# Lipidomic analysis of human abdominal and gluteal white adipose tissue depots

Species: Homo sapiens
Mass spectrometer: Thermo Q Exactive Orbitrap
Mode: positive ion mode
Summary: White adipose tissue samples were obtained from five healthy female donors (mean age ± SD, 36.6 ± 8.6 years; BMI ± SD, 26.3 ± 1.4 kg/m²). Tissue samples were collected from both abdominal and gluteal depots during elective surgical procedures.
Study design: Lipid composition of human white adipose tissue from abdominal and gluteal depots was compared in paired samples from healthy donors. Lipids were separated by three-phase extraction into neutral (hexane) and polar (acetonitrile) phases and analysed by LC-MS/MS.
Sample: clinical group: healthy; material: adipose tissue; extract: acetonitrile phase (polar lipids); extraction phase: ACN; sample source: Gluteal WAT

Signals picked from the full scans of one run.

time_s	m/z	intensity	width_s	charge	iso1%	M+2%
48	344.2069	2.5e5	26	-	-	-
48	453.3444	2.3e5	13	-	-	-
48	342.2642	2.0e5	21	-	-	-
51	314.2330	5.4e5	16	-	-	-
51	358.2237	3.5e5	10	-	-	-
51	429.2365	3.5e5	10	-	-	-
51	857.4644	3.5e5	10	-	-	-
51	570.8263	3.3e5	16	-	-	-
51	358.2593	3.2e5	18	-	-	-
51	611.3908	3.2e5	10	-	-	-
51	315.1784	3.0e5	13	-	-	-
51	491.7967	3.0e5	29	2	69	-
54	310.2224	5.1e5	13	-	-	-
54	368.2649	5.1e5	8	-	-	-
54	331.2095	4.8e5	10	-	-	-
54	304.2657	4.8e5	13	-	-	-
54	267.1574	4.2e5	16	-	-	-
54	306.2441	3.9e5	18	-	-	-
54	354.2492	3.3e5	8	-	-	-
54	400.1845	3.1e5	21	-	-	-
54	271.1526	2.7e5	16	-	-	-
54	309.1681	2.3e5	11	-	-	-
54	311.1468	1.6e5	13	-	-	-
54	279.1808	1.5e5	13	-	-	-
54	265.1418	1.2e5	11	-	-	-
56	332.8719	3.6e5	13	3	73	-
56	520.8175	3.6e5	13	2	68	-
56	334.2759	3.4e5	13	-	-	-
56	258.2433	3.1e5	11	-	-	-
56	281.1744	2.1e5	11	-	-	-
56	293.1733	1.8e5	11	-	-	-
56	280.5202	1.6e5	13	-	-	-
56	868.5533	1.5e5	13	-	-	-
59	253.1802	5.1e5	11	-	-	-
59	332.2971	4.2e5	11	-	-	-
59	456.7941	3.6e5	29	2	67	-
59	514.3123	3.6e5	16	-	-	-
61	405.7780	5.7e5	21	-	-	-
61	469.2553	4.8e5	8	-	-	-
61	474.3224	4.7e5	11	-	-	-
61	286.2381	4.0e5	48	-	-	-
61	311.2213	3.0e5	21	-	-	-
61	273.1837	2.0e5	24	-	-	-
61	284.8705	1.7e5	147	-	-	-
61	998.6076	1.3e5	13	-	-	-
64	768.5380	4.8e5	26	1	71	-
64	375.7672	3.3e5	32	-	-	-
64	439.3144	2.7e5	19	-	-	-
67	406.7865	5.0e5	24	-	-	-
67	259.1701	4.9e5	13	-	-	-
69	772.5418	5.7e5	16	1	58	-
69	362.2883	5.2e5	13	-	-	-
69	498.2992	5.2e5	13	-	-	-
69	509.3892	3.9e5	182	-	-	-
69	413.2689	3.2e5	40	-	-	-
69	270.2150	2.4e5	18	-	-	-
69	285.2059	2.4e5	21	-	-	-
69	817.5718	1.4e5	27	-	-	-
69	262.8885	1.3e5	301	-	-	-
72	571.5226	4.0e5	8	-	-	-
72	417.3014	2.5e5	27	-	-	-
72	363.7627	2.2e5	24	-	-	-
72	253.2168	2.1e5	37	-	-	-
72	386.2771	1.7e5	26	-	-	-
72	263.2012	1.6e5	24	-	-	-
75	251.2008	3.1e5	48	-	-	-
75	375.3222	2.9e5	24	-	-	-
75	384.3114	2.6e5	13	-	-	-
75	497.3051	2.3e5	18	-	-	-
75	370.2958	1.9e5	50	-	-	-
77	407.3489	5.3e5	13	-	-	-
77	315.2695	3.0e5	8	-	-	-
77	358.3126	2.4e5	11	-	-	-
77	278.8940	2.3e5	235	-	-	-
77	376.2698	2.0e5	21	-	-	-
77	600.3943	1.9e5	8	-	-	-
77	302.2696	1.4e5	11	-	-	-
77	283.1910	1.4e5	128	-	-	-
80	514.8622	5.7e5	16	2	58	-
80	314.2691	5.0e5	32	-	-	-
80	330.3007	2.7e5	11	-	-	-
80	370.3322	1.2e5	11	-	-	-
80	341.2327	1.0e5	14	-	-	-
80	298.2464	1.0e5	32	-	-	-
80	447.7891	9.9e4	16	-	-	-
80	285.1858	9.0e4	14	-	-	-
83	372.1367	4.2e5	8	-	-	-
83	283.2275	3.5e5	32	-	-	-
83	328.2849	2.7e5	21	-	-	-
83	253.1803	2.4e5	8	-	-	-
83	325.2013	2.0e5	11	-	-	-
83	270.2437	1.6e5	32	-	-	-
83	323.2215	9.5e4	22	-	-	-
83	884.5768	6.6e4	16	-	-	-
85	376.3063	2.8e5	45	-	-	-
85	360.3116	2.0e5	16	-	-	-
85	362.8664	1.9e5	128	-	-	-
85	382.3171	1.9e5	8	-	-	-
85	306.2431	1.1e5	16	-	-	-
85	307.2260	9.3e4	24	-	-	-
85	278.2483	8.9e4	16	-	-	-
85	420.8250	5.1e4	69	-	-	-
88	309.2063	2.2e5	14	-	-	-
88	337.2361	1.4e5	22	-	-	-
88	350.8931	1.1e5	101	-	-	-
88	453.3264	9.8e4	11	-	-	-
88	346.8807	8.8e4	126	-	-	-
88	318.2414	7.7e4	16	-	-	-
91	294.8791	1.6e5	211	-	-	-
91	412.3065	1.5e5	13	-	-	-
91	274.2385	1.3e5	11	-	-	-
91	358.2956	1.3e5	29	-	-	-
91	326.3061	1.1e5	16	-	-	-
91	336.2539	7.5e4	11	-	-	-
91	492.2987	6.2e4	13	-	-	-
91	319.8803	4.3e4	53	-	-	-
93	459.3568	5.0e5	11	1	30	-
93	339.2172	2.1e5	13	-	-	-
93	351.2528	1.3e5	21	-	-	-
93	286.2744	6.2e4	21	-	-	-
93	289.2169	5.6e4	32	-	-	-
93	327.2169	4.2e4	40	-	-	-
96	265.2170	2.3e5	13	-	-	-
96	319.2250	1.3e5	32	-	-	-
96	458.3487	3.8e4	16	-	-	-
99	302.3236	5.3e5	11	-	-	-
99	302.3198	4.1e5	11	-	-	-
99	342.3007	3.0e5	32	-	-	-
99	332.2801	2.6e5	13	-	-	-
99	312.2646	2.2e5	11	-	-	-
99	353.2693	1.9e5	32	-	-	-
99	390.3386	1.7e5	11	-	-	-
99	312.2541	1.7e5	13	-	-	-
99	384.3477	1.4e5	16	-	-	-
99	314.3059	1.4e5	16	-	-	-
99	354.2631	1.2e5	19	-	-	-
99	492.8856	1.2e5	123	-	-	-
99	309.2424	1.1e5	30	-	-	-
99	418.8810	1.1e5	115	-	-	-
99	373.9005	8.3e4	126	-	-	-
99	334.7643	7.5e4	45	-	-	-
99	477.0975	7.3e4	123	-	-	-
99	520.3334	6.2e4	48	-	-	-
99	261.2217	6.0e4	13	-	-	-
99	284.9088	5.7e4	61	-	-	-
99	282.9055	5.7e4	88	-	-	-
99	408.8518	5.3e4	37	-	-	-
99	442.1255	5.0e4	27	-	-	-
99	385.8131	4.6e4	21	-	-	-
101	616.1781	2.7e5	13	1	42	-
101	332.2607	2.1e5	11	-	-	-
101	390.3212	1.8e5	16	-	-	-
101	305.9126	1.4e5	128	-	-	-
101	648.3873	8.6e4	19	-	-	-
101	326.2334	7.8e4	35	-	-	-
101	486.8688	7.7e4	120	-	-	-
101	315.2536	6.3e4	29	-	-	-
101	291.2318	5.8e4	69	-	-	-
101	268.2125	5.5e4	120	-	-	-
101	279.0939	4.8e4	35	-	-	-
101	331.0027	4.0e4	13	-	-	-
101	340.8642	3.8e4	21	-	-	-
104	302.2712	3.6e5	11	-	-	-
104	356.3166	1.5e5	40	-	-	-
104	398.3274	1.3e5	48	-	-	-
104	298.2746	9.1e4	24	-	-	-
104	352.3221	8.5e4	27	-	-	-
104	311.8691	6.9e4	118	-	-	-
104	328.2570	4.1e4	32	-	-	-
107	358.3324	1.2e5	11	-	-	-
107	323.2587	5.9e4	59	-	-	-
107	333.2412	5.3e4	35	-	-	-
107	492.8251	5.1e4	29	-	-	-
109	362.3272	2.6e5	16	-	-	-
109	280.2642	2.3e5	13	-	-	-
109	344.3164	1.5e5	40	-	-	-
109	542.3258	1.3e5	13	-	-	-
109	398.3640	9.0e4	8	-	-	-
109	572.4375	7.3e4	11	-	-	-
109	536.3911	5.1e4	16	-	-	-
112	468.3908	5.6e5	13	1	26	-
112	512.4171	4.0e5	13	1	32	-
112	504.3214	3.5e5	11	-	-	-
112	548.3479	3.5e5	11	-	-	-
112	460.2948	3.3e5	11	-	-	-
112	336.3115	2.5e5	13	-	-	-
112	320.2566	2.3e5	11	-	-	-
112	319.2850	1.3e5	13	-	-	-
112	372.3116	1.3e5	43	-	-	-
112	296.2594	9.0e4	11	-	-	-
112	453.3442	9.0e4	107	-	-	-
112	528.4117	8.6e4	13	-	-	-
112	425.3677	7.7e4	11	-	-	-
112	337.2745	7.0e4	66	-	-	-
112	253.1441	6.6e4	29	-	-	-
112	375.2509	4.5e4	11	-	-	-
115	420.3846	5.4e5	11	-	-	-
115	371.3276	4.2e5	13	1	23	-
115	415.3905	2.8e5	13	-	-	-
115	255.2325	2.5e5	26	-	-	-
115	488.3595	1.5e5	16	-	-	-
115	281.1741	1.3e5	13	-	-	-
115	484.3858	1.0e5	13	-	-	-
115	430.3903	9.1e4	16	-	-	-
115	344.2980	8.8e4	19	-	-	-
115	557.4461	6.7e4	21	-	-	-
115	545.4621	4.9e4	37	-	-	-
115	428.3382	4.5e4	11	-	-	-
115	435.8709	4.2e4	24	-	-	-
117	273.1855	3.6e5	11	-	-	-
117	311.2584	1.6e5	45	-	-	-
117	316.2855	1.4e5	13	-	-	-
117	318.2429	1.0e5	13	-	-	-
117	440.3597	9.9e4	16	-	-	-
117	284.2955	8.5e4	21	-	-	-
120	332.2802	1.8e5	11	-	-	-
120	370.2961	1.6e5	13	-	-	-
120	444.3331	1.2e5	13	-	-	-
123	396.3331	1.2e5	19	-	-	-
123	386.3273	9.0e4	64	-	-	-
123	894.5866	7.4e4	19	-	-	-
123	400.3067	7.4e4	24	-	-	-
123	305.2473	4.7e4	82	-	-	-
123	372.1669	4.4e4	26	-	-	-
123	261.1119	3.6e4	66	-	-	-
125	316.3218	4.2e5	13	-	-	-
125	369.1260	3.9e5	13	-	-	-
125	414.1840	2.6e5	13	-	-	-
125	352.3067	1.8e5	11	-	-	-
125	335.2799	1.1e5	19	-	-	-
125	688.5228	4.8e4	13	-	-	-
125	288.2905	3.4e4	13	-	-	-
128	284.2592	3.4e5	8	-	-	-
128	305.2694	3.3e5	13	-	-	-
128	308.2803	2.8e5	13	-	-	-
128	766.5331	1.1e5	11	-	-	-
128	656.5840	4.4e4	32	-	-	-
128	513.0960	4.3e4	16	-	-	-
128	646.4546	4.1e4	19	-	-	-
128	307.2638	3.8e4	34	-	-	-
128	404.3382	3.7e4	11	-	-	-
131	291.2537	3.6e5	16	1	19	-
131	722.5071	3.0e5	11	1	41	-
131	322.2960	2.1e5	13	-	-	-
131	568.3416	1.4e5	16	-	-	-
131	372.3483	1.3e5	13	-	-	-
131	396.2756	1.1e5	11	-	-	-
131	310.2374	9.6e4	11	-	-	-
131	421.8320	9.0e4	11	-	-	-
131	456.1417	3.3e4	21	-	-	-
133	663.3633	5.3e5	8	-	-	-
133	679.3372	4.2e5	11	-	-	-
133	542.4274	7.5e4	16	-	-	-
133	391.1085	7.3e4	11	-	-	-
133	624.4432	5.0e4	27	-	-	-
136	494.3257	5.0e5	13	1	23	-
136	498.4013	6.2e4	16	-	-	-
136	427.6003	5.1e4	48	-	-	-
136	293.1750	4.1e4	16	-	-	-
139	852.5711	2.1e5	11	-	-	-
139	269.2482	1.9e5	32	-	-	-
139	441.3323	1.5e5	24	-	-	-
139	558.4028	8.7e4	93	-	-	-
139	454.3752	8.5e4	16	-	-	-
139	314.3060	4.8e4	27	-	-	-
139	502.4117	4.1e4	13	-	-	-
139	446.3490	3.8e4	16	-	-	-
139	426.8426	3.4e4	32	-	-	-
141	448.2919	5.6e5	11	-	-	-
141	808.5437	3.5e5	11	-	-	-
141	529.3837	2.5e5	13	-	-	-
141	302.2697	2.4e5	13	-	-	-
141	441.1899	1.7e5	11	-	-	-
141	821.6046	8.5e4	19	-	-	-
141	564.3605	5.1e4	48	-	-	-
141	602.9316	4.2e4	13	-	-	-
144	764.5173	3.1e5	13	-	-	-
144	776.5752	2.6e5	11	-	-	-
144	507.3705	2.2e5	16	-	-	-
144	410.3487	1.1e5	19	-	-	-
144	325.2743	8.2e4	69	-	-	-
144	310.3113	5.1e4	16	-	-	-
147	732.5489	4.6e5	13	1	39	-
147	287.2225	1.5e5	8	-	-	-
147	400.3430	6.5e4	67	-	-	-
149	720.4911	3.2e5	11	-	-	-
149	463.3442	2.4e5	11	2	44	-
149	282.2799	1.2e5	13	-	-	-
149	554.4186	5.5e4	101	-	-	-
152	380.3380	4.1e5	16	1	22	-
152	486.3801	1.2e5	13	-	-	-
152	542.3230	1.0e5	16	-	-	-
152	293.2482	1.0e5	11	-	-	-
152	441.8315	1.0e5	21	-	-	-
152	864.6272	8.5e4	19	-	-	-
152	427.2655	6.4e4	96	-	-	-
155	412.3796	3.3e5	11	-	-	-
155	329.2805	3.0e5	11	-	-	-
155	397.2958	2.6e5	16	-	-	-
155	415.2464	2.1e5	11	-	-	-
155	820.6013	1.7e5	21	-	-	-
155	442.3540	1.7e5	11	-	-	-
155	419.3172	1.5e5	11	-	-	-
155	339.2900	1.3e5	35	-	-	-
155	271.1547	5.1e4	24	-	-	-
155	437.8765	4.0e4	32	-	-	-
155	453.1671	3.9e4	16	-	-	-
157	482.3256	4.4e5	13	-	-	-
157	478.2941	4.3e5	11	-	-	-
157	336.3114	3.7e5	19	1	23	-
157	319.2850	3.3e5	19	1	20	-
157	374.3446	3.2e5	8	-	-	-
157	438.3226	2.3e5	13	-	-	-
157	514.3773	1.3e5	75	2	70	-
157	777.5782	1.3e5	21	-	-	-
157	372.0668	4.4e4	35	-	-	-
157	302.2333	4.4e4	50	-	-	-
160	316.2854	5.2e5	13	-	-	-
160	735.4208	4.6e5	13	-	-	-
160	732.5487	4.6e5	11	-	-	-
160	373.2357	3.1e5	16	-	-	-
160	334.3113	3.0e5	8	-	-	-
160	758.4967	1.8e5	11	-	-	-
160	492.3653	1.7e5	19	2	45	-
160	307.1910	7.4e4	29	-	-	-
160	536.8928	6.9e4	67	-	-	-
160	604.4436	5.9e4	11	-	-	-
160	395.7907	5.2e4	51	-	-	-
163	353.2806	5.1e5	8	-	-	-
163	375.2514	3.2e5	13	-	-	-
163	384.3115	1.6e5	13	-	-	-
163	442.3351	8.8e4	13	-	-	-
163	297.2068	8.4e4	13	-	-	-
163	560.4174	7.5e4	16	-	-	-
163	613.4270	7.5e4	11	-	-	-
165	470.3517	2.0e5	19	2	62	-
165	311.2952	1.7e5	13	-	-	-
165	400.3794	1.5e5	11	-	-	-
165	331.2250	1.1e5	11	-	-	-
165	641.3977	4.1e4	24	-	-	-
168	253.1804	2.3e5	21	-	-	-
168	448.3391	2.2e5	16	2	47	-
168	762.4548	1.7e5	16	1	47	-
168	483.4534	1.6e5	13	-	-	-
168	450.3221	1.1e5	21	-	-	-
168	511.3046	1.0e5	19	-	-	-
168	878.6433	1.0e5	13	-	-	-
168	427.2468	8.6e4	38	-	-	-
168	327.2024	4.8e4	56	-	-	-
168	295.8842	4.7e4	75	-	-	-
168	505.8565	4.3e4	64	-	-	-
171	546.3570	2.1e5	11	-	-	-
171	426.3252	1.9e5	16	2	52	-
171	356.9103	1.9e5	459	-	-	-
171	834.6165	1.8e5	21	1	57	-
171	760.4758	1.3e5	11	-	-	-
171	737.4001	1.1e5	13	-	-	-
171	544.3859	8.0e4	11	-	-	-
171	628.4999	6.9e4	67	-	-	-
171	558.9055	4.9e4	56	-	-	-
171	608.3870	4.8e4	43	-	-	-
171	373.2960	4.7e4	112	-	-	-
171	624.4420	4.4e4	16	-	-	-
171	271.1908	4.4e4	19	-	-	-
173	270.2797	1.1e5	38	-	-	-
176	400.3431	5.0e5	13	-	-	-
176	408.2308	4.3e5	11	-	-	-
176	790.5903	3.9e5	16	1	52	-
176	404.3895	2.9e5	8	-	-	-
176	728.4503	1.7e5	16	-	-	-
176	407.3375	1.6e5	11	-	-	-
176	363.1725	1.3e5	11	-	-	-
176	429.3199	1.0e5	11	-	-	-
176	385.1546	9.4e4	27	-	-	-
176	290.8671	8.6e4	123	-	-	-
176	472.3646	6.1e4	24	-	-	-
176	460.3648	6.1e4	32	-	-	-
176	499.0800	5.1e4	88	-	-	-
176	321.2413	4.2e4	29	-	-	-
179	259.1697	2.9e5	13	-	-	-
179	384.3479	1.5e5	19	-	-	-
179	600.5208	8.6e4	126	-	-	-
179	322.1864	6.3e4	120	-	-	-
179	453.3991	6.2e4	35	-	-	-
179	358.8547	6.0e4	101	-	-	-
179	460.2941	4.8e4	19	-	-	-
181	513.4204	5.6e5	11	-	-	-
181	312.3267	4.9e5	11	-	-	-
181	304.8960	8.9e4	123	-	-	-
181	342.3374	7.8e4	19	-	-	-
181	580.4171	6.7e4	93	2	81	-
184	658.4894	4.3e5	16	-	-	-
184	426.3584	3.6e5	11	-	-	-
184	399.3588	2.2e5	11	-	-	-
184	439.4268	1.2e5	11	-	-	-
184	368.8836	1.2e5	110	-	-	-
184	298.2747	8.0e4	11	-	-	-
184	395.3557	6.5e4	11	-	-	-
187	333.3005	5.1e5	27	1	23	-
187	428.3747	2.2e5	11	-	-	-
